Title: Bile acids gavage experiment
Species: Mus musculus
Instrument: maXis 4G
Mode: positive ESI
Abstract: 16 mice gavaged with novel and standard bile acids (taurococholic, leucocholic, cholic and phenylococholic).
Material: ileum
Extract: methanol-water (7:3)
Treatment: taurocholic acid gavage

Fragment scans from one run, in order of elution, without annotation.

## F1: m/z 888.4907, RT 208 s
888.4930(1.000) 886.4628(0.011) 746.4155(0.008) 742.3909(0.013) 686.3674(0.011) 685.3636(0.030) 657.3690(0.018) 648.3516(0.014) 647.3500(0.027) 586.3042(0.009) 561.3231(0.007) 560.3160(0.016) 503.2926(0.014) 500.2888(0.013) 499.2850(0.049) 481.2747(0.006) 472.2941(0.006) 471.2892(0.027) 454.2631(0.006) 401.2249(0.006) 400.2154(0.020) 391.2150(0.024) 390.2124(0.109) 386.2051(0.018) 368.1886(0.011) 329.1787(0.007) 204.1356(0.010) 159.0920(0.008)

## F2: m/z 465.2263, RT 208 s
465.2264(0.038) 383.2015(0.144) 349.1511(0.074) 287.0966(0.037) 269.1616(0.300) 263.1384(0.046) 262.1195(0.055) 252.1049(0.073) 249.1217(0.051) 245.0916(0.068) 243.1322(0.047) 235.0801(0.050) 234.1212(0.043) 230.0765(0.066) 219.1440(0.044) 217.0965(0.233) 215.1396(0.052) 187.1056(0.043) 175.0872(0.058) 173.1313(0.063) 156.0796(0.046) 143.1213(0.041) 136.0788(0.065) 129.1055(0.075) 121.0869(0.102) 120.0845(1.000) 110.0755(0.223) 86.0999(0.055)

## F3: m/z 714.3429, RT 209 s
714.3444(1.000) 601.3006(0.137) 551.2786(0.076) 455.2288(0.084) 454.2300(0.211) 420.2209(0.086) 387.1639(0.256) 367.1959(0.226) 348.1545(0.177) 330.1471(0.144) 329.1788(0.111) 311.1756(0.091) 310.1743(0.221) 285.1561(0.092) 274.1176(0.105) 273.1544(0.471) 261.1222(0.545) 229.1550(0.151) 228.1351(0.096) 227.1021(0.085) 217.0947(0.073) 215.1394(0.108) 201.1221(0.128) 186.1239(0.517) 136.0779(0.090) 129.1050(0.690) 120.0831(0.568) 86.1022(0.125)

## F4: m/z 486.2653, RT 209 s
465.2462(0.354) 458.3030(0.798) 386.1783(0.333) 357.1719(0.355) 345.2221(1.000) 260.1622(0.892) 244.1291(0.360) 243.1357(0.960) 242.1497(0.803) 235.1191(0.598) 232.1389(0.593) 229.1213(0.417) 228.1360(0.559) 227.1759(0.718) 226.1187(0.552) 201.1235(0.957) 199.1826(0.550) 193.0982(0.412) 175.1211(0.384) 173.1297(0.528) 171.1144(0.309) 159.0953(0.325) 147.0820(0.379) 136.0792(0.474) 129.1054(0.674) 120.0857(0.799) 110.0746(0.308) 86.1019(0.483)

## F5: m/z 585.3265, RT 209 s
357.1737(0.550) 343.1635(0.328) 300.1916(0.428) 300.1536(0.218) 245.1131(0.316) 244.1349(0.357) 243.1312(0.348) 242.1466(0.329) 235.1068(0.207) 230.1529(0.300) 230.0779(1.000) 229.1547(0.754) 229.1203(0.304) 226.1229(0.370) 225.1222(0.202) 215.1391(0.393) 215.1077(0.222) 201.1250(0.321) 187.1091(0.324) 187.0715(0.279) 185.1650(0.214) 185.1277(0.281) 171.1146(0.273) 136.0771(0.254) 129.1047(0.389) 120.0853(0.256) 110.0755(0.342) 86.1028(0.554)

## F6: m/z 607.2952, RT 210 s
607.2982(0.338) 589.3302(0.145) 519.9277(0.064) 519.5943(0.129) 519.2601(0.140) 470.5688(0.106) 470.2369(0.146) 438.2210(0.076) 437.8847(0.070) 412.1858(0.104) 405.1739(0.055) 387.1640(0.082) 363.6981(0.085) 266.1216(0.100) 265.1179(0.731) 259.1060(0.053) 249.1225(0.075) 246.1808(0.065) 238.1265(0.147) 237.1233(1.000) 235.1186(0.228) 166.0632(0.067) 147.1143(0.078) 136.0780(0.062) 129.1052(0.062) 120.0844(0.142) 110.0752(0.089) 101.0766(0.064)

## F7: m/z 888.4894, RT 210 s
888.4944(1.000) 886.4910(0.026) 886.4093(0.019) 885.4347(0.019) 742.3983(0.027) 686.3678(0.020) 685.3674(0.054) 648.3470(0.020) 647.3488(0.051) 586.2995(0.019) 560.3130(0.045) 539.2826(0.022) 499.2860(0.081) 471.2861(0.032) 444.2240(0.020) 401.2203(0.019) 400.2161(0.057) 391.2086(0.042) 390.2101(0.188) 386.2054(0.047) 383.2029(0.019) 372.2243(0.020) 358.2057(0.019) 358.1482(0.021) 357.2008(0.020) 229.1551(0.031) 129.1052(0.024) 104.0574(0.019)

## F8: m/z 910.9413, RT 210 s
910.9462(1.000) 909.4356(0.066) 908.5233(0.022) 908.4293(0.085) 907.4609(0.037) 907.4050(0.039) 906.3672(0.015) 837.9054(0.015) 793.3763(0.015) 779.3861(0.022) 705.3698(0.020) 704.8481(0.034) 626.2952(0.015) 612.8582(0.020) 600.3495(0.015) 587.2829(0.015) 566.2880(0.017) 540.2955(0.015) 534.3214(0.016) 520.2448(0.015) 485.2683(0.014) 464.2005(0.015) 380.2114(0.019) 356.2329(0.016) 265.1180(0.022) 229.1569(0.042) 186.0803(0.015) 145.0506(0.015)

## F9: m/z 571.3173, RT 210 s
571.3248(0.142) 558.3225(0.143) 358.1985(0.198) 343.1959(0.243) 342.1846(0.135) 314.1706(0.254) 291.1674(0.145) 283.1441(0.179) 243.1132(0.157) 235.1174(0.215) 229.1540(0.625) 229.1190(0.131) 228.1327(0.180) 215.1404(0.477) 213.1596(0.178) 213.0873(0.193) 207.1135(0.151) 203.1200(0.213) 201.1247(0.258) 199.1822(0.142) 199.1465(0.471) 187.0738(0.205) 185.1639(0.156) 171.1509(1.000) 147.1124(0.136) 136.0779(0.256) 120.0846(0.129) 86.1025(0.182)

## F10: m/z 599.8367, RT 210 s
520.8032(0.051) 511.2913(0.070) 510.2906(0.269) 492.2908(0.076) 482.2958(0.095) 398.2118(0.094) 397.2044(0.552) 372.2301(0.238) 371.2279(1.000) 326.1707(0.266) 300.1512(0.060) 282.1801(0.312) 254.1841(0.055) 248.1609(0.052) 245.1127(0.049) 229.1557(0.090) 229.1180(0.134) 217.1170(0.073) 215.1370(0.057) 203.1404(0.112) 201.1222(0.102) 171.1130(0.060) 169.0993(0.358) 159.0856(0.055) 155.0835(0.122) 136.0775(0.058) 129.1044(0.060) 127.0906(0.056)

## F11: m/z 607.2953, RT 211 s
607.2974(0.511) 605.3156(0.053) 589.3303(0.134) 582.2696(0.045) 519.9248(0.063) 519.5924(0.152) 519.2630(0.159) 497.2115(0.048) 470.9055(0.056) 470.5722(0.123) 470.2347(0.092) 438.2201(0.078) 437.8875(0.090) 412.1848(0.100) 382.1838(0.048) 363.6983(0.075) 266.1205(0.118) 265.1176(0.679) 246.1797(0.061) 238.1254(0.128) 237.1235(1.000) 235.1186(0.250) 166.0627(0.058) 147.1156(0.059) 136.0786(0.045) 130.0890(0.045) 120.0844(0.121) 110.0754(0.088)

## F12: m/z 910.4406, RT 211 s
910.4401(1.000) 908.4480(0.102) 907.4733(0.121) 907.4460(0.128) 906.5181(0.035) 906.4499(0.079) 705.3458(0.040) 704.8362(0.036) 647.2817(0.035) 629.2817(0.034) 601.3458(0.048) 600.3465(0.132) 599.3383(0.249) 589.3241(0.037) 548.2668(0.036) 522.2234(0.034) 520.2811(0.040) 515.2485(0.040) 510.2919(0.139) 486.2315(0.051) 416.2066(0.043) 413.1951(0.036) 397.2118(0.035) 376.1988(0.066) 371.2274(0.161) 354.1782(0.036) 244.1690(0.055) 204.0893(0.078)

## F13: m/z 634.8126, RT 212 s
632.3580(0.283) 621.3079(0.557) 585.2980(0.437) 555.2803(0.225) 516.2925(0.263) 506.2479(0.256) 470.2304(0.336) 440.2206(0.364) 377.1911(0.271) 374.1740(0.403) 323.1575(0.495) 295.1679(0.260) 279.1367(0.223) 277.1203(0.233) 263.1395(1.000) 245.0793(0.215) 244.1323(0.267) 243.1315(0.229) 230.0777(0.353) 228.1331(0.346) 227.1032(0.397) 217.0832(0.321) 215.1391(0.295) 204.1342(0.551) 201.1248(0.384) 200.1425(0.415) 197.1301(0.225) 120.0863(0.349)

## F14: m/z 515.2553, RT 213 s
515.2559(0.041) 447.2619(0.105) 446.2593(0.450) 442.2737(0.028) 428.2478(0.051) 350.1519(0.081) 349.2073(0.045) 306.1433(0.040) 300.1541(0.027) 288.1348(0.039) 282.1431(0.056) 280.1194(0.045) 279.1151(0.287) 253.1176(0.045) 252.1232(0.145) 251.1209(1.000) 248.1603(0.105) 230.1507(0.026) 229.1554(0.026) 219.1129(0.055) 207.1047(0.034) 206.1004(0.234) 199.1079(0.027) 191.1184(0.060) 171.1133(0.036) 147.1160(0.031) 120.0839(0.170) 104.0569(0.153)

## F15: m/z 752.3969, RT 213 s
752.3991(1.000) 750.3558(0.259) 749.8747(0.178) 749.3508(0.225) 743.9027(0.201) 743.3982(0.206) 700.3742(0.202) 699.8831(0.205) 644.3202(0.549) 643.3372(0.288) 642.3429(0.192) 635.3329(0.211) 634.3267(0.186) 545.2556(0.395) 528.2316(0.310) 472.2769(0.182) 465.2319(0.234) 348.1788(0.380) 330.1714(0.294) 316.1555(0.245) 279.1280(0.179) 251.1237(0.215) 243.1305(0.304) 230.1123(0.464) 219.1352(0.694) 213.1641(0.180) 202.1160(0.178) 86.1026(0.333)

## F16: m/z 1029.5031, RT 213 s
1029.5078(1.000) 1027.6110(0.020) 1027.4751(0.024) 1026.5869(0.041) 917.3728(0.025) 804.2905(0.026) 787.2859(0.011) 786.2974(0.032) 751.4059(0.018) 715.2383(0.018) 702.2910(0.009) 680.3547(0.011) 639.3267(0.009) 599.3359(0.012) 593.3344(0.015) 585.2982(0.016) 566.2498(0.016) 447.2597(0.042) 446.2605(0.127) 428.2465(0.025) 419.1682(0.014) 371.2264(0.010) 366.1509(0.010) 357.2116(0.014) 318.1743(0.009) 316.1392(0.009) 288.1291(0.010) 204.0855(0.012)

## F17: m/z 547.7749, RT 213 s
538.2278(0.222) 444.2455(0.143) 431.2264(0.213) 428.2514(0.188) 315.1644(0.271) 297.1518(0.169) 287.1015(0.171) 285.1586(0.219) 284.1599(0.281) 270.1776(0.167) 263.1411(0.232) 230.0788(0.625) 227.1745(0.138) 226.1178(0.207) 219.1332(1.000) 215.1390(0.143) 214.1193(0.131) 202.0854(0.440) 201.1251(0.212) 199.1817(0.136) 195.0880(0.262) 185.0552(0.156) 184.0723(0.159) 171.1138(0.170) 155.0829(0.196) 132.1053(0.218) 120.0843(0.348) 86.1012(0.419)

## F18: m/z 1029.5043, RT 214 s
1029.5110(1.000) 1027.6259(0.031) 1027.5729(0.041) 1027.4689(0.033) 1026.5908(0.028) 786.2745(0.027) 680.3502(0.021) 639.3411(0.032) 621.3038(0.026) 593.3325(0.025) 556.2647(0.021) 510.2969(0.031) 473.2190(0.026) 447.2628(0.053) 446.2568(0.291) 428.2421(0.020) 426.1996(0.021) 371.1898(0.019) 366.1292(0.035) 342.1592(0.021) 281.1077(0.026) 251.1191(0.020) 245.1137(0.020) 229.1538(0.027) 207.0735(0.021) 187.1133(0.021) 186.0753(0.022) 159.1152(0.037)

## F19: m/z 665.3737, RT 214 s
665.3821(0.214) 663.3558(0.075) 662.3104(0.082) 605.8417(0.100) 603.3144(0.237) 599.3398(0.212) 513.2875(0.079) 487.2515(0.072) 486.2540(0.231) 484.2552(0.093) 458.2642(0.078) 387.1846(0.192) 385.1885(0.125) 369.1756(0.119) 344.1809(0.121) 342.1971(0.074) 330.1608(0.112) 316.1838(0.134) 258.1455(0.121) 229.1182(1.000) 219.1328(0.560) 215.1391(0.436) 201.1234(0.524) 199.1419(0.119) 188.1490(0.143) 187.1441(0.559) 129.1047(0.112) 120.0674(0.104)

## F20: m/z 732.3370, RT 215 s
732.3369(1.000) 730.3876(0.061) 729.8902(0.019) 676.8184(0.016) 676.3203(0.022) 602.7940(0.019) 602.2814(0.023) 518.2245(0.022) 493.2193(0.017) 387.1670(0.018) 364.1833(0.021) 363.1896(0.057) 348.1532(0.018) 320.1620(0.022) 302.1335(0.025) 292.1173(0.030) 276.1521(0.036) 273.1596(0.019) 262.1241(0.018) 261.1241(0.050) 258.1452(0.020) 235.1032(0.018) 229.1517(0.019) 215.1390(0.056) 187.1086(0.038) 147.1168(0.052) 129.1050(0.030) 120.0854(0.076)

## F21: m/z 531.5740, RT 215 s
299.1672(0.080) 286.1377(0.066) 285.1550(0.063) 283.1404(0.112) 265.1176(0.129) 245.1148(0.079) 238.1263(0.200) 237.1235(1.000) 235.1202(0.186) 229.1571(0.068) 228.1308(0.078) 218.1185(0.060) 217.1304(0.063) 215.1403(0.061) 207.1236(0.067) 201.1229(0.097) 187.1104(0.054) 173.1295(0.109) 166.0624(0.059) 147.0780(0.093) 143.1203(0.053) 136.0784(0.221) 130.0525(0.069) 129.1062(0.089) 120.0850(0.145) 110.0759(0.171) 101.0733(0.069) 86.1019(0.060)

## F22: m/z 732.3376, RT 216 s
732.3425(1.000) 730.3856(0.156) 729.4095(0.075) 589.2964(0.073) 504.2434(0.083) 501.2288(0.074) 486.2502(0.071) 442.2310(0.082) 412.1873(0.065) 387.1686(0.089) 363.1851(0.086) 359.1186(0.082) 348.1534(0.067) 329.1503(0.116) 276.1590(0.069) 273.1508(0.079) 265.1162(0.115) 261.1216(0.158) 244.1273(0.132) 216.1464(0.086) 215.1412(0.305) 187.1090(0.101) 171.1073(0.070) 147.1148(0.152) 147.0807(0.069) 130.0922(0.092) 129.1063(0.072) 120.0856(0.203)

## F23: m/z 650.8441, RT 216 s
650.8453(1.000) 642.8412(0.066) 642.3358(0.045) 639.3766(0.067) 586.4200(0.044) 569.3589(0.046) 568.3459(0.140) 493.2100(0.051) 488.1582(0.135) 471.1397(0.045) 465.2055(0.046) 458.3044(0.128) 359.1154(0.082) 345.2244(0.091) 325.1860(0.058) 244.1656(0.055) 232.1397(0.130) 231.0959(0.065) 230.0749(0.112) 229.1526(0.115) 217.1211(0.057) 215.1394(0.138) 203.1034(0.046) 202.0844(0.071) 201.1251(0.058) 171.1141(0.191) 143.1209(0.091) 129.1037(0.051)

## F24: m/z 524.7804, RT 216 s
426.2142(0.120) 425.7135(0.234) 405.2285(0.050) 404.2242(0.238) 362.2065(0.121) 345.1834(0.052) 344.6836(0.178) 344.1810(0.427) 317.1862(0.084) 284.1368(0.081) 263.1382(0.070) 261.1196(0.064) 256.1447(0.073) 235.1435(0.043) 233.1297(0.095) 229.1527(0.051) 215.1393(0.049) 204.1369(0.041) 201.1224(0.062) 200.1466(0.147) 199.1449(1.000) 175.1217(0.112) 172.1542(0.088) 171.1505(0.799) 159.0926(0.043) 137.0816(0.086) 136.0782(0.810) 120.0854(0.056)

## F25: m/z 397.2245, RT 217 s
391.1953(0.162) 373.1864(0.127) 363.2010(0.066) 304.1650(0.078) 295.1619(0.042) 261.1591(0.066) 245.1300(0.044) 244.1290(0.301) 233.1641(0.132) 229.1530(0.079) 226.1192(0.207) 214.1208(0.085) 212.1029(0.171) 209.0913(0.088) 201.1228(0.136) 186.1283(0.044) 185.0954(0.064) 184.1086(0.054) 174.1327(0.100) 173.1301(1.000) 171.1133(0.060) 147.0770(0.061) 143.1201(0.194) 130.0514(0.065) 129.1050(0.353) 128.1110(0.061) 120.0841(0.277) 86.1019(0.101)

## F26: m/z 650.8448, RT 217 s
650.8461(1.000) 648.3260(0.125) 647.3405(0.107) 568.3438(0.275) 488.1584(0.133) 428.2435(0.138) 427.2507(0.173) 399.2600(0.159) 362.1664(0.220) 359.1186(0.146) 345.2246(0.127) 318.1294(0.118) 314.1707(0.289) 263.1345(0.145) 262.1158(0.136) 244.1676(0.198) 232.1393(0.264) 231.0980(0.183) 230.0772(0.428) 229.1541(0.239) 215.1376(0.486) 202.0802(0.181) 201.1275(0.175) 171.1151(0.329) 169.0995(0.106) 143.1209(0.406) 136.0806(0.237) 120.0846(0.165)

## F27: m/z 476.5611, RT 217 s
428.2493(0.175) 387.1838(0.178) 263.1382(0.274) 245.1271(0.215) 244.1314(0.412) 243.1354(0.173) 235.1157(0.418) 229.1181(0.503) 226.1167(0.245) 201.1242(0.445) 197.1293(0.179) 187.1437(0.166) 185.1657(0.185) 183.1157(0.658) 177.0892(0.445) 173.1290(0.302) 159.0811(0.352) 147.1146(0.171) 136.0780(0.380) 131.0856(0.213) 129.1051(0.349) 120.0849(0.560) 113.0745(0.181) 110.0741(1.000) 106.0535(0.209) 101.0762(0.245) 86.1008(0.297) 84.0495(0.171)

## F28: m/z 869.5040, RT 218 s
869.5001(0.745) 739.3575(0.180) 640.2912(0.163) 628.3270(0.742) 599.3613(0.391) 598.3508(1.000) 581.3466(0.329) 580.3470(0.774) 570.3619(0.361) 552.3569(0.166) 497.2335(0.284) 485.2661(0.283) 481.2752(0.177) 471.2628(0.166) 468.2633(0.202) 467.2639(0.348) 440.2467(0.154) 439.2536(0.154) 438.2331(0.371) 398.1607(0.287) 371.2332(0.266) 341.2234(0.154) 292.2041(0.218) 272.1621(0.559) 263.1367(0.158) 262.1137(0.246) 228.1294(0.195) 215.1367(0.199)

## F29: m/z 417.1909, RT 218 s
401.1590(0.075) 400.1603(0.188) 382.1469(0.113) 342.1767(0.165) 285.1345(0.207) 283.1448(0.183) 257.1396(0.141) 245.1853(0.246) 244.1062(0.078) 243.1093(0.518) 238.1249(0.157) 237.1229(0.971) 235.1175(0.555) 225.0981(0.202) 219.1131(0.090) 207.1256(0.214) 193.0988(0.103) 192.1028(0.201) 174.0934(0.126) 171.1151(0.205) 166.0628(0.131) 156.0784(0.980) 143.1205(0.209) 137.0829(0.125) 136.0784(0.937) 120.0838(0.417) 110.0751(1.000) 86.1023(0.171)

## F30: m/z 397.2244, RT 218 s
391.1985(0.204) 373.1889(0.127) 363.2029(0.102) 261.1557(0.103) 244.1277(0.347) 234.1665(0.074) 233.1625(0.144) 231.1501(0.081) 227.1183(0.061) 226.1196(0.272) 209.0931(0.183) 203.1407(0.094) 201.1241(0.245) 185.0929(0.115) 184.1076(0.073) 174.1326(0.070) 173.1302(1.000) 171.1134(0.087) 159.0945(0.057) 143.1197(0.182) 129.1054(0.565) 128.1111(0.074) 121.0855(0.072) 120.0850(0.324) 116.0744(0.095) 110.0743(0.119) 86.1020(0.080) 84.0851(0.102)

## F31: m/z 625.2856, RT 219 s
625.2777(0.106) 623.3342(0.048) 623.2961(0.051) 623.0297(0.281) 622.0281(1.000) 604.2794(0.046) 493.2343(0.071) 419.6935(0.059) 330.1651(0.168) 279.0938(0.099) 266.1185(0.074) 265.1172(0.378) 263.1400(0.056) 251.1030(0.057) 248.1254(0.084) 243.1063(0.060) 237.1236(0.326) 229.1528(0.048) 229.1157(0.066) 215.1361(0.066) 201.1242(0.044) 185.1266(0.067) 156.0784(0.133) 147.0792(0.154) 136.0789(0.109) 130.0516(0.056) 120.0851(0.054) 110.0730(0.049)

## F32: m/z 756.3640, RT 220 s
756.3658(1.000) 754.3969(0.020) 754.3594(0.026) 753.4551(0.011) 753.3676(0.028) 753.3205(0.011) 752.3760(0.012) 747.8483(0.019) 747.3623(0.016) 742.8627(0.014) 699.8240(0.013) 642.3558(0.019) 600.3507(0.010) 515.2487(0.010) 486.2556(0.011) 477.2682(0.025) 461.2113(0.012) 373.1875(0.010) 362.2102(0.012) 344.1571(0.011) 329.1841(0.014) 300.1942(0.013) 229.1518(0.016) 217.1183(0.011) 215.1381(0.014) 203.1047(0.010) 187.1101(0.018) 110.0762(0.010)

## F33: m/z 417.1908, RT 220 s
400.1647(0.172) 382.1870(0.093) 285.1395(0.112) 283.1457(0.192) 263.0991(0.114) 257.1386(0.163) 243.1094(0.463) 238.1261(0.117) 237.1230(0.714) 235.1175(0.526) 229.1564(0.092) 225.0983(0.179) 207.1246(0.177) 199.1823(0.152) 192.1029(0.173) 187.1088(0.136) 185.1647(0.121) 171.1141(0.150) 166.0632(0.205) 159.0939(0.112) 157.1345(0.097) 156.0789(0.825) 143.1217(0.148) 136.0777(1.000) 129.1053(0.096) 120.0843(0.406) 110.0741(0.903) 86.1002(0.096)

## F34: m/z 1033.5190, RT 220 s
1033.5198(0.428) 783.4311(0.038) 619.3110(0.035) 601.3438(0.091) 600.3389(0.281) 599.3385(0.837) 582.3307(0.061) 581.3309(0.201) 571.3495(0.105) 529.3011(0.061) 528.3030(0.207) 510.2892(0.067) 508.2281(0.040) 507.2296(0.097) 506.2243(0.366) 500.2974(0.038) 487.2630(0.063) 486.2560(0.170) 468.2453(0.079) 437.1859(0.082) 436.1929(0.260) 435.1886(1.000) 417.1806(0.047) 415.2168(0.121) 399.1665(0.033) 397.2088(0.079) 357.2083(0.033) 251.1098(0.040)

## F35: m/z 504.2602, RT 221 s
481.2025(0.073) 423.1980(0.259) 403.1952(0.087) 358.2158(0.111) 357.2123(1.000) 344.1433(0.117) 343.2336(0.077) 308.1702(0.389) 263.1478(0.142) 260.1613(0.084) 258.1420(0.120) 244.1301(0.086) 227.1229(0.063) 226.1182(0.478) 204.1429(0.072) 203.1397(0.485) 198.1228(0.152) 196.0912(0.100) 195.0883(0.727) 178.0633(0.193) 167.0944(0.186) 159.0921(0.066) 157.1351(0.086) 155.0835(0.596) 136.0779(0.072) 132.1046(0.803) 110.0751(0.169) 86.1016(0.251)

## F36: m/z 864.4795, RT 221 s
864.4829(1.000) 862.4584(0.030) 776.4412(0.090) 775.4350(0.225) 747.4532(0.047) 663.3530(0.099) 662.3492(0.288) 645.3418(0.029) 644.3361(0.040) 634.3524(0.036) 599.3127(0.031) 593.3287(0.038) 542.2932(0.042) 516.2866(0.035) 515.2800(0.207) 504.2780(0.031) 497.2721(0.034) 478.3027(0.047) 415.1825(0.027) 387.1862(0.149) 357.2076(0.034) 339.2081(0.024) 316.1486(0.031) 254.1443(0.028) 245.1343(0.037) 244.1275(0.145) 226.1155(0.033) 129.1048(0.103)

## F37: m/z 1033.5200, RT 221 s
1033.5267(0.753) 1007.5129(0.079) 884.4600(0.082) 864.4872(0.064) 619.3303(0.065) 601.3360(0.112) 600.3438(0.448) 599.3380(0.965) 582.3374(0.060) 581.3256(0.170) 576.2986(0.055) 571.3379(0.072) 529.3028(0.080) 528.2986(0.274) 511.2978(0.050) 510.2831(0.071) 507.2359(0.118) 506.2267(0.464) 487.2649(0.066) 486.2516(0.162) 468.2417(0.087) 437.1889(0.116) 436.1946(0.297) 435.1883(1.000) 416.2144(0.060) 415.2147(0.152) 397.2001(0.102) 286.1717(0.056)

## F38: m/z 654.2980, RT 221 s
652.3075(0.203) 651.3332(0.215) 637.2419(0.147) 522.2204(0.151) 467.2571(0.140) 385.2431(0.283) 371.2282(0.203) 357.2162(0.129) 315.1638(0.139) 297.1516(0.129) 272.1604(0.247) 271.1854(0.155) 270.1794(0.657) 229.1532(0.379) 225.1566(0.214) 215.1413(0.485) 203.1037(1.000) 201.1239(0.561) 187.1445(0.238) 173.1349(0.158) 171.1144(0.811) 159.0916(0.227) 147.1136(0.138) 147.0780(0.157) 143.1196(0.971) 136.0796(0.239) 132.1045(0.138) 86.1004(0.269)

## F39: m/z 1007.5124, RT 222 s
1007.5162(1.000) 1004.5209(0.028) 989.5120(0.027) 877.4270(0.031) 876.4235(0.059) 864.4819(0.034) 804.3975(0.020) 653.3265(0.032) 652.3140(0.117) 651.3071(0.453) 633.2863(0.020) 624.3048(0.029) 623.3206(0.036) 539.2267(0.032) 538.2184(0.085) 470.2893(0.035) 424.2137(0.022) 423.2022(0.052) 376.1893(0.026) 373.1748(0.020) 357.2120(0.074) 357.1634(0.021) 308.1718(0.066) 274.0932(0.024) 235.1044(0.025) 229.1599(0.048) 195.0905(0.029) 133.0648(0.027)

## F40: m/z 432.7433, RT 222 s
430.2413(0.155) 391.1956(0.307) 373.1848(0.186) 363.2009(0.091) 357.2112(0.234) 261.1581(0.126) 258.1562(0.081) 254.1483(0.120) 245.1309(0.081) 244.1284(0.771) 233.1624(0.155) 231.1495(0.079) 227.1226(0.090) 227.1042(0.078) 226.1188(0.323) 217.1266(0.219) 216.1234(1.000) 203.1404(0.100) 201.1230(0.234) 197.1632(0.086) 173.1301(0.502) 159.0778(0.437) 131.0841(0.248) 129.1052(0.771) 120.0841(0.165) 113.0754(0.094) 86.1015(0.180) 84.0868(0.111)

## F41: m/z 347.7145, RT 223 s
345.1689(0.039) 344.1716(0.269) 334.1844(0.033) 326.1570(0.036) 302.1577(0.215) 268.1741(0.110) 252.1538(0.115) 251.1491(1.000) 250.1671(0.077) 242.1511(0.090) 235.1560(0.034) 233.1412(0.113) 224.1533(0.089) 223.1549(0.752) 207.1119(0.050) 206.1299(0.078) 205.1445(0.048) 203.1415(0.047) 179.1392(0.037) 178.1344(0.321) 157.1363(0.070) 138.0665(0.083) 132.1024(0.081) 129.1088(0.040) 122.0738(0.034) 120.0847(0.174) 110.0751(0.546) 86.1035(0.152)

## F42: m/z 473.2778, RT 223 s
444.2880(0.181) 388.2198(0.109) 331.2075(0.205) 318.1792(0.107) 314.6906(0.307) 298.1725(0.172) 263.1360(0.130) 245.1279(0.152) 243.1332(0.220) 232.1425(0.107) 229.1550(0.293) 229.1180(0.169) 226.1173(0.100) 217.1337(0.143) 215.1401(0.161) 213.1597(0.215) 201.1245(0.133) 187.1455(0.150) 185.1674(0.226) 185.0914(0.216) 175.1194(0.156) 171.1137(0.557) 155.0815(0.121) 143.1201(0.672) 129.1064(0.222) 121.0884(0.135) 120.0846(1.000) 110.0739(0.158)

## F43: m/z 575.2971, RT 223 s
474.2333(0.080) 403.1997(0.091) 358.2152(0.294) 357.2122(1.000) 337.1611(0.085) 309.1656(0.079) 284.1362(0.092) 245.1323(0.086) 244.1268(0.094) 243.1432(0.075) 230.0789(0.106) 229.1539(0.094) 229.1167(0.106) 227.1712(0.088) 227.1180(0.081) 226.1181(0.502) 217.1170(0.070) 215.1386(0.143) 213.1580(0.075) 203.1384(0.326) 201.1236(0.080) 198.1218(0.116) 189.1267(0.122) 155.0821(0.313) 136.0766(0.072) 132.1048(0.158) 120.0838(0.073) 86.1027(0.099)

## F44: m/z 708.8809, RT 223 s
708.8823(0.434) 707.3693(0.164) 706.3472(0.126) 700.3763(0.131) 617.3335(0.121) 545.2554(0.238) 529.2416(0.121) 528.2295(0.231) 504.2438(0.142) 486.2520(1.000) 429.1619(0.349) 360.2157(0.139) 357.2070(0.226) 263.1406(0.139) 262.1447(0.166) 261.1445(0.440) 243.1350(0.429) 230.1142(0.367) 229.1163(0.221) 217.1181(0.162) 201.1253(0.140) 199.1421(0.122) 187.1088(0.161) 185.0934(0.126) 173.1314(0.156) 132.1053(0.118) 129.1046(0.139) 102.0591(0.148)

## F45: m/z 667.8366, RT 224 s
667.8355(0.089) 666.3211(0.048) 665.3230(0.053) 602.7914(0.090) 602.2902(0.088) 566.7762(0.066) 500.2688(0.036) 459.2355(0.042) 407.1700(0.039) 404.1952(0.072) 403.1955(0.250) 359.2113(0.037) 358.2054(0.351) 357.2113(1.000) 339.2046(0.050) 284.1336(0.040) 260.1606(0.084) 257.1262(0.046) 244.1291(0.058) 229.1564(0.105) 229.1222(0.046) 227.1019(0.038) 226.1195(0.263) 203.1382(0.154) 198.1226(0.045) 186.0913(0.081) 155.0841(0.144) 132.1047(0.064)

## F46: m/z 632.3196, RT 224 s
632.3283(0.073) 566.7725(0.055) 531.7554(0.056) 358.2195(0.229) 357.2117(1.000) 257.1226(0.043) 244.1293(0.057) 229.1170(0.045) 228.1331(0.111) 226.1180(0.400) 215.1380(0.068) 215.1017(0.047) 213.1572(0.046) 204.1449(0.046) 203.1402(0.136) 201.1259(0.062) 198.1256(0.105) 187.1095(0.061) 186.0868(0.057) 159.0961(0.057) 158.0946(0.059) 155.0844(0.228) 147.1147(0.039) 147.0772(0.068) 136.0768(0.055) 132.1060(0.101) 130.0530(0.053) 129.1046(0.064)

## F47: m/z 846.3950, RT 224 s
846.3972(1.000) 844.8885(0.090) 844.4859(0.293) 843.9150(0.146) 843.4776(0.304) 843.4213(0.206) 842.4557(0.078) 808.0016(0.273) 723.3904(0.089) 659.3067(0.085) 598.2988(0.114) 570.2939(0.072) 542.2795(0.227) 514.2781(0.158) 502.1875(0.104) 463.2076(0.091) 443.1990(0.106) 412.1843(0.111) 387.1867(0.074) 317.1437(0.081) 316.1306(0.080) 279.1295(0.071) 265.1180(0.115) 263.1432(0.106) 205.0963(0.094) 204.0851(0.073) 187.1104(0.177) 147.0829(0.101)

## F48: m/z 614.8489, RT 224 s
543.2989(0.118) 515.2936(0.084) 502.2652(0.090) 486.2553(0.069) 444.2266(0.080) 387.1898(0.074) 384.2197(0.118) 357.2108(0.348) 329.2176(0.198) 328.2189(0.075) 302.1510(0.081) 285.1561(0.216) 262.1187(0.154) 261.1602(0.093) 258.1506(0.127) 245.1305(0.100) 245.0946(0.113) 244.1272(1.000) 229.1522(0.198) 229.1175(0.437) 226.1182(0.068) 215.1387(0.220) 211.1456(0.100) 201.1236(0.373) 187.1101(0.071) 159.0914(0.110) 129.1063(0.097) 120.0851(0.091)

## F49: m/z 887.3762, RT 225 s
887.3759(1.000) 869.3664(0.188) 783.3419(0.279) 782.3342(0.527) 765.3283(0.167) 764.3248(0.155) 754.3376(0.209) 670.2584(0.246) 669.2499(0.625) 651.2409(0.243) 635.2712(0.170) 625.2811(0.224) 538.2510(0.343) 520.2361(0.185) 479.1874(0.248) 469.2031(0.214) 451.1901(0.253) 407.1562(0.472) 405.2090(0.213) 391.1796(0.189) 389.1459(0.188) 350.1319(0.676) 332.1228(0.249) 320.1208(0.277) 286.1372(0.224) 263.1026(0.354) 235.1046(0.225) 120.0845(0.300)

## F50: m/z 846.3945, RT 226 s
846.3983(0.543) 844.5242(0.128) 844.4644(0.219) 843.9517(0.060) 843.4957(0.140) 843.4506(0.146) 843.3674(0.070) 808.0006(0.084) 659.3133(0.073) 601.2997(0.070) 543.2819(0.141) 542.2797(1.000) 542.2288(0.087) 515.2795(0.078) 514.2789(0.164) 487.2484(0.096) 444.2104(0.099) 443.2096(0.320) 430.2213(0.062) 429.1960(0.124) 425.2139(0.062) 329.1829(0.076) 328.1907(0.102) 265.1183(0.062) 263.1407(0.084) 229.1532(0.162) 229.1188(0.093) 120.0824(0.062)

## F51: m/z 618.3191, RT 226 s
558.0233(0.242) 540.0012(0.272) 417.2457(0.179) 357.1763(0.223) 332.1582(0.228) 329.2141(0.191) 263.1415(0.357) 262.1218(0.257) 261.1609(0.303) 245.0909(0.308) 244.1276(1.000) 243.1329(0.246) 233.1642(0.246) 229.1544(0.194) 229.1168(0.291) 226.1213(0.364) 217.1302(0.265) 215.1389(0.247) 213.0859(0.301) 201.1239(0.479) 200.1380(0.408) 187.1041(0.196) 185.0964(0.203) 136.0791(0.192) 129.1059(0.248) 120.0833(0.363) 110.0759(0.226) 102.0595(0.213)
